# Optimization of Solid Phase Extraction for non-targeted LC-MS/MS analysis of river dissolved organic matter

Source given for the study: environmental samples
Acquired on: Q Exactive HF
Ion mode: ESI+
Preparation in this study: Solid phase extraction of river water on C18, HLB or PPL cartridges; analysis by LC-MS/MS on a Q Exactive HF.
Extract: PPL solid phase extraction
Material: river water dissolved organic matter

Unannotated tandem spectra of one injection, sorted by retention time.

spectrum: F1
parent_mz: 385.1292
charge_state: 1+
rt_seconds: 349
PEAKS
{74.0968, 6} {98.0812, 3} {119.0862, 4}
{202.2199, 5} {219.8076, 13} {305.1714, 5}
{377.1711, 5} {385.1259, 100}
$$$$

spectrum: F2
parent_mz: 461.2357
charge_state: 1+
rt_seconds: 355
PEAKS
{74.0968, 10} {109.9068, 4} {151.0771, 5}
{199.1103, 5} {331.2090, 15} {358.8444, 5}
{389.2143, 100} {461.2323, 74}
$$$$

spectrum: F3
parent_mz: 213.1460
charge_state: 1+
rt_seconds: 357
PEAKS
{88.0764, 8} {107.0854, 3} {130.0245, 4}
{139.0019, 6} {153.1250, 3} {157.1014, 7}
{171.0802, 4} {171.1163, 7} {185.0958, 5}
{213.1459, 100}
$$$$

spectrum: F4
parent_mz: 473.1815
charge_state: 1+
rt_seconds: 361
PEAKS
{74.0970, 10} {89.0600, 16} {98.0477, 6}
{110.8835, 6} {243.1197, 12} {411.1413, 7}
{473.1800, 100}
$$$$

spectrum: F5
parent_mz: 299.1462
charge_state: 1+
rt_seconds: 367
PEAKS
{81.0705, 65} {107.0853, 41} {131.0860, 52}
{157.1008, 53} {169.1005, 70} {183.1154, 41}
{195.1166, 43} {197.1320, 47} {209.0951, 41}
{211.1122, 46} {229.1245, 45} {235.1476, 54}
{239.1426, 74} {253.0873, 44} {253.1212, 77}
{253.1578, 81} {281.1523, 48} {299.1452, 100}
$$$$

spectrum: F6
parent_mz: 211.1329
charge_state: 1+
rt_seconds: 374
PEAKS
{71.0496, 12} {81.0704, 9} {95.0859, 9}
{107.0853, 6} {109.1016, 7} {111.0443, 21}
{123.0806, 100} {123.1168, 8} {125.0965, 19}
{141.0915, 7} {151.1115, 22} {153.0910, 89}
{155.0858, 13} {165.1269, 11} {169.1016, 6}
{183.1169, 6} {193.1219, 10} {211.1311, 73}
$$$$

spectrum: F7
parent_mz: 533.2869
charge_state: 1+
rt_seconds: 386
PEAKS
{57.0707, 5} {74.0970, 40} {199.0869, 12}
{460.1974, 37} {461.1100, 7} {461.1814, 100}
$$$$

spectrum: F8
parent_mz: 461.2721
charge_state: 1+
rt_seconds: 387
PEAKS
{74.0968, 6} {91.0560, 6} {147.0810, 6}
{173.0228, 5} {221.8966, 10} {331.2114, 8}
{351.0657, 6} {368.7294, 5} {389.2570, 100}
{443.2209, 6} {461.2769, 70}
$$$$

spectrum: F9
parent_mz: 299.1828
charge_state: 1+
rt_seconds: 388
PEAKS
{67.0551, 5} {84.0450, 5} {105.0706, 8}
{143.0861, 7} {145.1014, 6} {171.1172, 6}
{211.1116, 7} {211.1479, 7} {225.1293, 9}
{239.1037, 7} {239.1427, 7} {253.1581, 10}
{281.1186, 8} {281.1555, 8} {283.0304, 7}
{299.1838, 100}
$$$$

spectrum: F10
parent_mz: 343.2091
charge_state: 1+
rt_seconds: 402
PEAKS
{71.9862, 5} {109.0640, 6} {109.1018, 7}
{121.0647, 5} {121.1010, 7} {183.1171, 5}
{237.0940, 5} {237.1256, 7} {303.3333, 11}
{325.1418, 8} {343.2103, 100}
$$$$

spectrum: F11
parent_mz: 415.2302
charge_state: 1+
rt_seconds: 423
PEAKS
{74.0969, 5} {109.1023, 4} {397.2195, 38}
{415.2304, 100}
$$$$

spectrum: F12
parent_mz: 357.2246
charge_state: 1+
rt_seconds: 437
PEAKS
{72.9844, 3} {83.0353, 3} {91.0579, 4}
{357.2253, 100}
$$$$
